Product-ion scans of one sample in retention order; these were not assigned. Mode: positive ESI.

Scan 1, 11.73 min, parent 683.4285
<x>683.4328 359.0287 167.0520 239.0926 299.0593 429.0855 225.0450 355.0471 360.0120 360.0459 430.0813 300.0648 285.0118 418.9893 226.0329 343.0101 361.0245 357.0703</x>
<i>100 27 12 10 10 9 9 7 6 6 6 4 4 4 3 3 3 3</i>

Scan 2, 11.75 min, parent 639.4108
<x>639.4099 553.2879 232.0782</x>
<i>100 3 2</i>

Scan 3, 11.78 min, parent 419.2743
<x>419.2767 380.9718 213.0011 127.0091 127.0420 293.1047</x>
<i>100 6 6 5 5 5</i>

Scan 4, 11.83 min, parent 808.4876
<x>670.6077 808.4926 671.6117 167.9804 552.2416 672.6230 185.9881 373.2227 671.5004 301.2097 480.2446 487.2274 671.5456 146.9832 670.4387 673.5457 765.3935 226.9466</x>
<i>100 47 45 20 19 18 18 17 12 11 11 10 8 7 6 5 5 5</i>

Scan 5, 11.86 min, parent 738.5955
<x>670.6083 671.6098 672.6269 673.5888 673.6251 671.5270 674.6008 670.4872 674.5664 164.0089 605.5604 670.4305 176.0608 158.9619 473.2026 599.4947 673.4515</x>
<i>100 33 26 9 8 8 5 4 4 4 3 3 3 3 3 3 3</i>

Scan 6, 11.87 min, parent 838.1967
<x>838.1956 355.0678 299.0615 301.0581 239.0926 357.0674 356.0682 359.0263 225.0426 241.0928 240.0936 358.0683 300.0594 167.0549 361.0241 285.0087 303.0220 360.0283</x>
<i>100 21 18 17 17 16 12 12 10 10 9 9 9 9 8 7 7 7</i>

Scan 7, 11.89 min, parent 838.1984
<x>838.1962 357.0658 356.0652 355.0639 299.0617 239.0945 167.0546 301.0571 300.0597 240.0984 358.0609 417.0330 359.0316 241.0927 361.0240 360.0302 415.0386 285.0108</x>
<i>100 20 17 16 15 13 11 10 10 8 7 7 6 6 6 6 4 4</i>

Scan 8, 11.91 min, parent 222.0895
<x>222.0896 105.0320 204.0824 178.0749 106.0370 167.0858 179.0819 195.0840 203.0697 205.0707 112.1075 119.0457 194.0833 178.0439 194.0544</x>
<i>100 60 22 11 5 5 4 3 3 3 2 2 2 2 2</i>

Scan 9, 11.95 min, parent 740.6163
<x>670.6093 672.6239 673.6292 671.6129 674.6097 670.4825 674.5610 199.1249 599.4831 282.0591 673.5287 676.6159 675.5856 333.0128 672.4151 600.5027 175.1497 603.2278</x>
<i>100 88 57 48 12 6 6 5 5 5 5 5 4 4 4 4 4 4</i>

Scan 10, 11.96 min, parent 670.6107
<x>670.6102 239.1119 167.0585 300.2961 158.9579 668.4504 650.6143 299.1191</x>
<i>100 4 4 4 4 4 3 3</i>

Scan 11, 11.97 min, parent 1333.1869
<x>1333.1804 1331.1813 1330.9707 239.0890 1330.8972 648.7175 326.9549 151.0400</x>
<i>100 63 8 7 6 4 4 3</i>

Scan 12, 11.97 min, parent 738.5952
<x>670.6100 672.6287 671.6123 673.6215 670.5397 670.4879 600.9779 673.5460 671.3293 671.4174 599.5127 672.5112 599.4742 270.2276</x>
<i>100 79 28 26 25 7 5 5 5 5 4 4 4 4</i>

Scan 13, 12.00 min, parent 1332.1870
<x>1332.1825 239.0929 1330.2158 1330.1617 299.0406 1102.0137 225.0361 1135.0923 1029.0586 987.9228 1027.8698</x>
<i>100 12 7 6 5 5 5 4 4 4 4</i>

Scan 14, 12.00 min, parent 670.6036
<x>670.6061 282.2774 264.2579 650.6374 297.0618 252.2719 265.2781 668.5873 668.3970 320.2784 166.0610 451.9198</x>
<i>100 5 5 5 4 4 4 3 3 3 3 3</i>

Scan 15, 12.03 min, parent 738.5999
<x>670.6101 672.6206 671.6118 673.6392 671.5266 672.5276 599.5046 672.4897 736.4893 210.0181 142.9371 672.3799</x>
<i>100 65 45 17 10 9 8 6 5 4 4 4</i>

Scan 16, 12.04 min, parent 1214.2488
<x>1212.2609 1211.2721 1211.2175 168.0604 226.9517 808.4852 356.0632 1211.0670 476.9731 168.0451 239.0812 239.0988</x>
<i>100 63 47 17 17 16 16 15 13 12 12 12</i>

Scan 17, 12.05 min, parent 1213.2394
<x>1213.2397 1211.2544 239.0967 300.0694 167.0588 1211.0342 362.8779 240.0977 554.0383 580.4415 295.1068 1209.2711 239.0623 712.9916</x>
<i>100 45 18 7 7 7 6 5 5 5 5 5 5 5</i>

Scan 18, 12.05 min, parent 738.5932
<x>670.6121 671.6135 672.6215 673.6152 226.9482 671.4927 674.6512 670.4757 135.0009 674.6111 672.4782 352.3203 544.2698 163.9911 226.9071 114.0657 674.5496 315.0298</x>
<i>100 41 29 14 8 7 5 5 5 4 4 3 3 3 3 3 3 3</i>

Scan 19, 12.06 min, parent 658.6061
<x>658.6019 264.2711 264.2576 282.2803 366.9803 142.1322</x>
<i>100 15 12 7 5 4</i>

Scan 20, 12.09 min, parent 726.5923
<x>658.6110 659.6106 685.4274 658.5110 660.6245 659.5209 686.4382 672.6101 544.5180 723.5421 226.9456 661.5932 332.1581 670.6124 723.6288 167.0595 216.9159 410.9859</x>
<i>100 56 16 9 9 7 6 5 4 4 4 4 3 3 3 3 3 3</i>

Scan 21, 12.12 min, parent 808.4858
<x>808.4865 167.9783 373.2113 670.5928 487.2158 671.6120 552.2484 488.2337 671.5052 226.9509 672.6084 480.2418 185.9899 765.4379 509.2154 509.1781 301.2154 415.2321</x>
<i>100 24 18 15 11 11 9 8 7 7 6 6 6 6 5 5 5 5</i>

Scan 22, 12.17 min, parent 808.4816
<x>808.4798 167.9781 373.2088 552.2488 487.2257 671.4783 185.9872 184.0685 374.2142 164.0112 226.9551 301.2090 552.2026 415.2162 765.4359 480.2366 766.4428 530.2539</x>
<i>100 20 14 13 11 11 9 8 7 6 6 5 5 5 4 4 4 4</i>

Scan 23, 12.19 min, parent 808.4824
<x>808.4857 167.9797 487.2229 185.9905 373.2105 671.5031 184.0732 552.2293 164.0046 480.2480 226.9507 621.4867 769.4754 415.2201 200.9525 765.4365 488.2331 120.9657</x>
<i>100 17 13 13 11 10 8 8 7 7 6 5 5 5 5 5 4 4</i>

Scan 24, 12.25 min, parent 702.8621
<x>184.0730 226.9514 158.9625 362.9264 185.0755 227.9581 294.9373 430.9098 362.8791 186.0757 498.9142 124.9961 364.9192</x>
<i>100 60 14 6 4 3 2 1 1 1 1 1 1</i>

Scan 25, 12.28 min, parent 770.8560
<x>226.9521 184.0734 362.9289 430.9110 158.9595 625.5107 294.9439 164.0093 226.9050 627.5395 239.2354 626.4945 626.5286 630.4292 100.1116 342.3039 294.9194 339.2766</x>
<i>100 43 13 13 12 8 7 6 5 4 4 4 4 3 3 3 3 3</i>

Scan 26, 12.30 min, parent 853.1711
<x>184.0739 853.1603 226.9517 158.9647 185.0670 184.0273 623.4963 186.0867 310.9198 784.5208 785.4738 784.4741 200.9517 667.6014 374.8708 308.8825 324.1976 167.9823</x>
<i>100 20 13 6 5 5 5 4 4 3 3 3 3 3 3 3 3 2</i>

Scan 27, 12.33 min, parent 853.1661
<x>184.0708 853.1668 226.9547 784.4721 184.0345 124.9933 623.4907 367.1960 339.2524 207.0429 534.2197 376.1496 146.9812 232.8820 299.0653 129.0650 135.1120 142.0926</x>
<i>100 29 9 7 6 6 6 5 5 5 5 4 4 4 4 4 4 4</i>

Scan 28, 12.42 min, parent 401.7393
<x>367.1917 133.9705 184.0715 368.1901 274.0132 256.0028 228.9850 369.1999 149.9840 385.2059 170.0202 197.9884 151.9811 202.1100 271.0940 117.0665 214.9314 275.8935</x>
<i>100 35 18 17 16 12 10 9 7 7 6 6 6 6 6 6 6 6</i>

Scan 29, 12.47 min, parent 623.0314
<x>540.0060 623.0317 477.9897 558.0167 475.9968 393.9729 455.9851 413.9727 415.9702 541.0054 331.9527 457.9890 291.9353 373.9623 351.9590 289.9463 245.9408 309.9518</x>
<i>100 92 36 32 25 23 19 15 12 12 10 9 8 6 6 6 6 5</i>

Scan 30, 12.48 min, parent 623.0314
<x>540.0074 623.0330 477.9913 558.0165 475.9955 393.9715 455.9874 415.9745 413.9758 541.0110 351.9613 289.9443 287.9472 352.9438 331.9536 457.9785 395.9656 309.9559</x>
<i>100 78 40 32 24 21 21 16 15 11 10 9 8 7 7 6 5 5</i>

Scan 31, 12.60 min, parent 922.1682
<x>301.1395 302.1433 303.1429 644.0172 621.9821 834.4251 149.0311 644.9937 789.9890 342.1789</x>
<i>100 18 4 4 1 1 1 1 1 1</i>

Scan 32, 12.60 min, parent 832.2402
<x>299.0630 355.0696 239.0940 167.0557 359.0232 356.0707 225.0378 357.0687 429.0943 415.0409 240.0941 300.0596 344.9729 373.0809 168.0505 281.0543 416.0258 355.0096</x>
<i>100 98 92 53 48 27 26 22 20 20 19 19 17 16 15 12 12 12</i>

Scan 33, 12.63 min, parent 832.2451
<x>239.0955 299.0610 355.0677 356.0701 225.0425 167.0543 359.0312 415.0374 281.0528 373.0789 285.0131 360.0307 240.1004 300.0601 357.0686 374.0744 417.0405 301.0588</x>
<i>100 98 84 56 54 47 45 34 25 23 23 23 21 19 18 16 16 13</i>

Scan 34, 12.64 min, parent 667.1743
<x>359.0309 167.0567 225.0459 360.0279 239.1004 361.0248 285.0165 429.0892 355.0553 343.0016 303.0194 299.0685 358.9745 356.0708 622.0281 418.9944 374.0768 286.0080</x>
<i>100 53 39 39 33 33 24 19 15 15 14 14 13 12 12 12 11 10</i>

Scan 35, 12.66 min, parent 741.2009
<x>299.0597 239.0906 167.0573 359.0284 300.0573 355.0648 225.0395 360.0291 344.9738 240.0974 168.0581 415.0443 303.0048 149.0491 281.0497 301.0589 226.0435 430.0933</x>
<i>100 45 43 41 34 28 26 25 17 14 12 11 10 10 10 9 9 9</i>

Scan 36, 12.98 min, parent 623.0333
<x>623.0329 540.0076 477.9900 558.0158 393.9697 455.9854 475.9951 415.9734 331.9532 413.9763 541.0156 457.9856 269.9361 351.9584 395.9622 289.9456 373.9652 353.9568</x>
<i>100 97 38 32 22 20 19 15 13 11 11 8 7 7 6 6 5 5</i>

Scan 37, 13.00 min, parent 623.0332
<x>540.0050 623.0315 477.9895 558.0180 393.9695 475.9918 455.9892 331.9532 413.9765 541.0110 415.9779 351.9621 289.9456 395.9678 457.9894 353.9489 411.9845 287.9503</x>
<i>100 87 36 36 28 25 22 13 13 13 13 9 8 8 6 6 6 5</i>

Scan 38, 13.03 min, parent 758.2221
<x>299.0602 359.0288 239.0935 167.0555 415.0350 300.0618 355.0671 225.0422 360.0274 301.0612 429.0779 416.0325 503.1102 361.0265 281.0528 149.0429 168.0608 344.9764</x>
<i>100 65 54 47 33 30 28 28 20 20 17 15 14 12 12 11 10 9</i>

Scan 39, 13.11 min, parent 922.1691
<x>301.1418 302.1422 644.0151 303.1488 319.1511 304.1386 622.0232 564.5385 342.1654</x>
<i>100 11 7 3 3 3 3 2 2</i>

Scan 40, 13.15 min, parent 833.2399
<x>239.0943 355.0692 299.0612 356.0785 167.0551 359.0291 225.0398 240.0903 415.0321 357.0647 301.0597 285.0117 418.9764 429.0752 300.0636 241.0936 226.0376 373.0661</x>
<i>100 73 50 36 34 28 26 24 21 20 20 16 16 15 15 12 11 11</i>

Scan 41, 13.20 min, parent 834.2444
<x>355.0654 299.0600 239.0950 225.0428 167.0571 356.0736 357.0754 373.0775 240.0936 300.0654 241.0937 415.0403 360.0294 359.0212 429.0735 168.0584 418.9763 281.0566</x>
<i>100 64 57 53 43 34 22 19 17 16 16 15 15 14 13 13 13 12</i>

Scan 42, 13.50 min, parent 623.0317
<x>540.0053 623.0342 477.9883 558.0162 393.9698 475.9939 455.9868 413.9745 541.0120 415.9732 331.9545 289.9409 351.9571 269.9392 290.9298 478.9878 349.9609 477.9286</x>
<i>100 93 40 34 25 23 22 18 13 11 11 9 8 7 7 6 5 5</i>

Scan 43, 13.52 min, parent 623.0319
<x>623.0317 540.0056 477.9897 558.0149 455.9874 475.9937 393.9702 413.9803 415.9715 541.0107 331.9552 351.9572 290.9295 289.9483 457.9866 478.9912 395.9606 333.9525</x>
<i>100 99 43 38 23 22 20 17 15 12 10 9 7 6 6 6 5 5</i>

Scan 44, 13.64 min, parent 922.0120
<x>301.1399 922.0226 302.1452 644.0162 299.1278 301.0712 302.0328 301.0162 622.0279 562.7499 375.0245 303.1175 319.1358 446.9737</x>
<i>100 20 18 7 3 3 2 2 2 2 2 2 2 2</i>

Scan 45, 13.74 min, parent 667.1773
<x>359.0278 167.0539 225.0385 239.0981 360.0241 355.0684 299.0533 361.0282 342.9983 622.0294 285.9979 303.0323 419.0003 285.0043 356.0705 429.0762 221.0787 341.0186</x>
<i>100 61 45 32 25 24 22 18 18 17 15 14 14 11 11 10 10 9</i>

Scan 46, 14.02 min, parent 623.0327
<x>540.0059 623.0330 477.9897 558.0162 393.9723 455.9910 475.9953 413.9767 415.9713 541.0096 331.9509 457.9779 351.9575 353.9562 289.9401 291.9355 478.9863 373.9628</x>
<i>100 92 36 31 22 21 20 14 13 11 9 8 7 6 6 6 5 5</i>

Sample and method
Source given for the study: animalia
Instrument: maXis
Preparation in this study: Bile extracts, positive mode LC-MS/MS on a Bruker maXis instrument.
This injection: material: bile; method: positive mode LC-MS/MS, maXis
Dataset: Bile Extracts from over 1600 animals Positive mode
